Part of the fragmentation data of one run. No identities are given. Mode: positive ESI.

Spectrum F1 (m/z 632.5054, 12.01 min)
strong (>30%): 632.5050
medium (5-30%): 202.1243 203.1291 306.1466 323.1459 324.1613 342.1864 349.1825 366.2018 614.4564 616.4812 617.4768 618.4731
weak (<5%): 97.1015 107.0863 109.1031 177.0900 184.0749 185.1357 197.1327 207.1249 224.7399 225.0500 227.0408 307.1395 350.1767 351.1840 369.3078 391.2810 450.6604 495.4458 587.7668 612.4781 625.7781 629.4161 629.5081

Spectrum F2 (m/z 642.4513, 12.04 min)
strong (>30%): 321.2395 325.2728 347.2562
medium (5-30%): 149.1347 165.1283 264.2646 282.2727 307.2696 326.2829 348.2608 349.1656 351.1824 362.1628 366.2044 404.2190 405.2249 472.2843 473.2929 624.4357 625.4468 639.4581 640.6331 642.4538
weak (<5%): 280.2331 363.2346 376.1884 626.4113 639.0822 640.4097 640.5764

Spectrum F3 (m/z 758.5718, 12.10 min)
strong (>30%): 184.0721
medium (5-30%): 758.5683
weak (<5%): 185.0771

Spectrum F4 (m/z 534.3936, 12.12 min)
strong (>30%): 534.3940
medium (5-30%): 149.1342 166.1236 199.0823 225.2243 278.1204 280.1342 282.1179 291.2265 292.1305 294.1109 295.1244 308.1255 322.1403 336.1647 350.1694 364.1916 378.2058 392.2155 393.2310 406.2365 448.2956 502.3653 519.3585
weak (<5%): 83.0629 177.1267 188.1088 238.1412 243.0649 294.1514 365.1977 420.2492 435.2635 477.3201 520.3795 532.3492

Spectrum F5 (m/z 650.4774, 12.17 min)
strong (>30%): 509.4540
medium (5-30%): 254.2450 299.2705 510.4532 511.4573 552.5301 648.4316 648.4907 650.4733
weak (<5%): 95.0837 215.1681 647.4500

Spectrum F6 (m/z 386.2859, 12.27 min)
strong (>30%): 106.0650
medium (5-30%): 79.0561 98.0736 107.0730 123.0448 123.0730 139.9950 142.1206 234.1816 243.1275 303.3107 338.3340 342.1749 352.3013 362.3392 384.2831 386.2894
weak (<5%): 75.0441 127.1341 130.0505 241.0212 304.3119 367.1912 384.4303

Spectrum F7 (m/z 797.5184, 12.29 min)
strong (>30%): 797.5173
medium (5-30%): 184.0744 337.2743 519.2926 520.2945
weak (<5%): 121.1015 167.0669 175.1609 197.0755 204.1103 238.2568 252.2724 256.2642 260.2027 262.2242 317.0569 335.2589 336.2558 430.2557 466.2537 480.2699 485.3671 486.3637 536.5164 593.2949 614.4938 635.4574 777.6634 793.4540 793.6007 794.4982 794.5333 794.5883 795.4926 795.5480 795.7592

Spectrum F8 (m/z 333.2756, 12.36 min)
strong (>30%): 333.2781
medium (5-30%): 97.0657 109.0994 122.0936 124.0853 147.0437 165.1635 176.0333 214.8737 221.9854 239.2353 240.2422 247.0918 263.1633 305.0722 320.7245 331.2446 331.3145 331.7246
weak (<5%): 317.1682 330.8100

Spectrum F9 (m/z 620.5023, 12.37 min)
strong (>30%): 604.4722 620.5031
medium (5-30%): 202.1228 337.2741 576.4406 605.4754 617.5105 618.5204
weak (<5%): 87.0446 135.1178 137.1367 188.1071 189.1078 216.1416 217.1448 256.1024 293.1760 338.2732 339.2878 543.4807 560.4431 573.3660 577.4492 592.4626 599.5092 600.5123 606.4788

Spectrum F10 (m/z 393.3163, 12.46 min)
strong (>30%): 268.1799 393.3152
medium (5-30%): 137.1310 241.1612 269.1892 391.3551
weak (<5%): 83.0832 84.0867 109.0665 125.1335 159.1140 164.1088 169.0986 172.0966 179.1432 181.1021 184.1214 191.1827 195.1154 197.1310 209.1366 211.1060 211.1503 223.1471 227.1471 229.1575 230.0646 253.1573 255.1734 268.1415 312.1748 336.3054 337.2610 345.1415 391.1562 391.2725

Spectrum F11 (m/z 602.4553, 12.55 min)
strong (>30%): 602.4550
medium (5-30%): 204.1008 277.2137 322.1444 323.1540 599.4553
weak (<5%): 99.0799 159.1147 169.0803 185.1327 191.0785 231.1551 285.2240 321.1358 323.2592 334.1418 334.2283 337.1615 338.2434 348.1587 349.1613 362.1750 376.1936 377.1974 404.2180 446.2751 460.2897 474.3043 474.3216 475.3348 516.3448 572.4304 573.4121 599.5227 600.4263 600.4774

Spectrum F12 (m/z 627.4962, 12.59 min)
strong (>30%): 237.2209 294.2432 399.2881 624.4534 625.4764 627.4931
medium (5-30%): 106.0491 121.0938 145.0628 163.0735 171.0384 202.1197 217.1496 224.2068 261.1684 280.2188 292.1568 294.1485 306.1498 308.2630 316.2556 317.2497 322.1449 336.1532 347.2666 366.2018 381.2721 385.2845 417.2962 523.4572 608.4518 609.4810 610.4865 616.4763 624.5464 625.3931

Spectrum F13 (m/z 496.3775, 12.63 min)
strong (>30%): 188.1059 216.1376 234.1483 496.3781
medium (5-30%): 189.1269 190.0872 217.1212 217.1414 218.1175 235.1523 453.3379 454.3354 493.3082
weak (<5%): 173.0917 189.1091 219.1230 431.3485

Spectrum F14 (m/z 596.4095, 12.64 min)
strong (>30%): 321.1374 596.4102
medium (5-30%): 293.1407 306.1416 309.1394 310.1406 322.1426 323.1447 334.1410 338.1719 376.1920 445.2546 469.3613 512.3168 513.3221 593.4872
weak (<5%): 95.0864 121.1078 282.1125 302.8386 319.1262 320.1417 336.1567 337.1670 339.1846 341.3270 348.1548 352.2551 360.1553 362.1783 472.2735 528.3427 593.3696 593.5967 594.3708 594.4047

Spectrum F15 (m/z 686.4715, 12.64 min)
strong (>30%): 164.0079 686.4653
medium (5-30%): 95.0833 99.0817 117.0916 120.9662 123.0433 145.9960 165.0165 175.1303 184.0791 200.1191 202.1184 219.1558 270.1222 270.2259 291.2306 355.2599 401.1985 455.9695 503.7053 523.4727 524.4733 545.2579 545.4495 546.4648 616.4152 640.4252 643.4235 644.4307 682.6205 683.4073 683.4686 683.5326 683.7137 684.5299

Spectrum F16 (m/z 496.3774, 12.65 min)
strong (>30%): 188.1065 216.1372 234.1484 496.3779
medium (5-30%): 189.1126 217.1346 218.1183 235.1492
weak (<5%): 189.0883 190.0844 453.3343 480.3466

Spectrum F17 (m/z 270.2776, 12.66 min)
strong (>30%): 270.2816
medium (5-30%): 84.0896 97.0637 107.0826 116.9701 123.0714 129.0937 158.1212 226.2528 253.1842 255.1012 268.2607
weak (<5%): 238.2036

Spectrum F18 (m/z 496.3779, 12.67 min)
strong (>30%): 188.1073 216.1363 234.1484 496.3799
medium (5-30%): 189.1095 217.1235 217.1443 235.1521 453.3306 493.3189
weak (<5%): 164.0698 173.0272 190.0876 206.1170 218.1190 454.3353 494.3126

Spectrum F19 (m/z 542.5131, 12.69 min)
strong (>30%): 524.5054 542.5166
medium (5-30%): 81.0674 240.2670 252.2681 254.2786 256.2619 268.2627 270.2784 506.4935 507.4928 525.5062 526.5133 540.5320
weak (<5%): 83.0879 95.0842 133.0861 135.1180 145.0482 153.1286 211.0951 216.1329 226.2654 229.2265 238.2191 238.2558 241.2842 253.2687 254.2507 257.2709 266.2836 271.2851 288.2897 294.2898 312.2872 313.2783

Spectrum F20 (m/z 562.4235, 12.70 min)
strong (>30%): 562.4255
medium (5-30%): 186.0914 267.1228 295.1158 308.1261 519.4132 559.3826
weak (<5%): 163.1492 202.1241 211.1338 238.1247 239.1269 264.1101 280.1257 282.2809 309.1316 350.1802 378.2077 392.2195 420.2604 421.2518 434.2654 448.2733 462.2954 463.3053 476.3285 490.3303 504.3535 518.3674 532.3804 546.3991 547.3937 549.4288 559.4666 559.5190 560.3661

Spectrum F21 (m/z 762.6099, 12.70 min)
strong (>30%): 184.0728 600.5583
medium (5-30%): 87.0476 101.0963 117.0911 137.0969 193.0533 199.9317 203.1292 252.2774 257.2244 261.1985 262.2057 270.2793 300.2930 306.2836 319.2122 330.1999 369.2700 506.4968 523.4697 524.4909 564.5205 565.5460 581.5275 582.5424 583.5535 601.5540 623.5141 737.4907 759.5040 759.5751 759.7643 760.1732 760.5275 760.5813

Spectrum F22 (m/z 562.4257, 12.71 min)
strong (>30%): 562.4277
medium (5-30%): 238.1253 239.1302 267.1269 295.1117 296.1179 308.1261 351.1726 421.2535 548.3992 559.3807 560.3947 560.5204
weak (<5%): 202.1138 262.2592 279.2228 286.1227 309.1296 322.1339 323.1515 352.1742 364.1877 392.2251 406.2341 407.2467 420.1511 434.2636 448.2847 462.2954 476.3680 504.3460 518.3607 530.3986 547.3904 559.4512 559.4805

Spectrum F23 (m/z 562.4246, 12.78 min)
strong (>30%): 562.4265
medium (5-30%): 294.1111 295.1162 308.1274 309.1337 364.1930 378.2057 406.2361
weak (<5%): 267.1248 278.1138 280.0979 292.1353 293.1062 296.1188 322.1431 323.1481 336.1589 350.1742 351.1780 365.1899 379.2126 392.2211 393.2298 407.2457 420.2538 434.2737 448.2896 449.2980 462.2967 477.3143 490.3387 504.3408 546.3978 547.4084 548.4017 559.3901

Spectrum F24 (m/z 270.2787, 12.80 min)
strong (>30%): 270.2763
medium (5-30%): 80.0616 99.1156 109.0999 207.0471 227.2508 229.0959 251.1977 268.2599

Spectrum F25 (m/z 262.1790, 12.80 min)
strong (>30%): 262.1763
medium (5-30%): 194.1157 205.1015 210.8792
weak (<5%): 126.0909 189.0920 217.1589 220.0348 238.8790 245.1482 249.0418

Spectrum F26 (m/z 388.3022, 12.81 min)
strong (>30%): 106.0651
medium (5-30%): 107.0663 137.0581 386.2744
weak (<5%): 133.9772 194.0331 350.2097

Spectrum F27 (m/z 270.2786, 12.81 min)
strong (>30%): 270.2797
medium (5-30%): 99.0502 111.0558 123.0752 182.1184 227.2508 253.2097

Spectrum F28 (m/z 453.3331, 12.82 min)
strong (>30%): 187.0358 453.3358
medium (5-30%): 141.0013 143.0536 164.9950 166.1114 171.0834 183.0468 189.1587 218.1337 226.9388 349.2433 430.2609 434.3468 437.3119 451.1778 451.2184 451.3637
weak (<5%): 83.0843 145.0449 162.1014 187.0788 189.0779 208.0760 209.0903 212.1052 218.1518 279.1335 284.1723 287.2377 295.1506 304.1964 311.2720 357.3517 450.2999 451.3038

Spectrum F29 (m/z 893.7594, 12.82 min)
strong (>30%): 429.3737 430.3752
medium (5-30%): 81.0325 87.0424 97.0657 116.0716 119.0863 131.0356 141.1277 157.1211 163.0780 165.0892 166.0914 175.1358 178.0966 186.0938 197.1321 202.1700 203.0935 232.1293 233.1621 261.1699 293.1923 310.2038 329.2363 371.2426 407.2979 408.2952 503.3670 555.3495 564.3792 612.2889 737.4717 800.0706 811.4185 891.6409

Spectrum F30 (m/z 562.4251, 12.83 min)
strong (>30%): 562.4241
medium (5-30%): 262.2493 264.2677 294.1123 295.1233 308.1298 309.1324 350.1745 378.2087 392.2255 406.2380 420.2530 542.4910 559.3801
weak (<5%): 173.0855 186.0868 265.2687 278.0931 280.0932 280.1277 293.1007 336.1465 351.1827 393.2281 421.2606 434.2714 448.2890 462.2968 520.3696 543.4866 546.3932 547.4037 548.4063 559.2988 559.4997 559.5363

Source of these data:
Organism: Mus musculus
Acquired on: maXis
This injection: health: autism spectrum disorder model
Title: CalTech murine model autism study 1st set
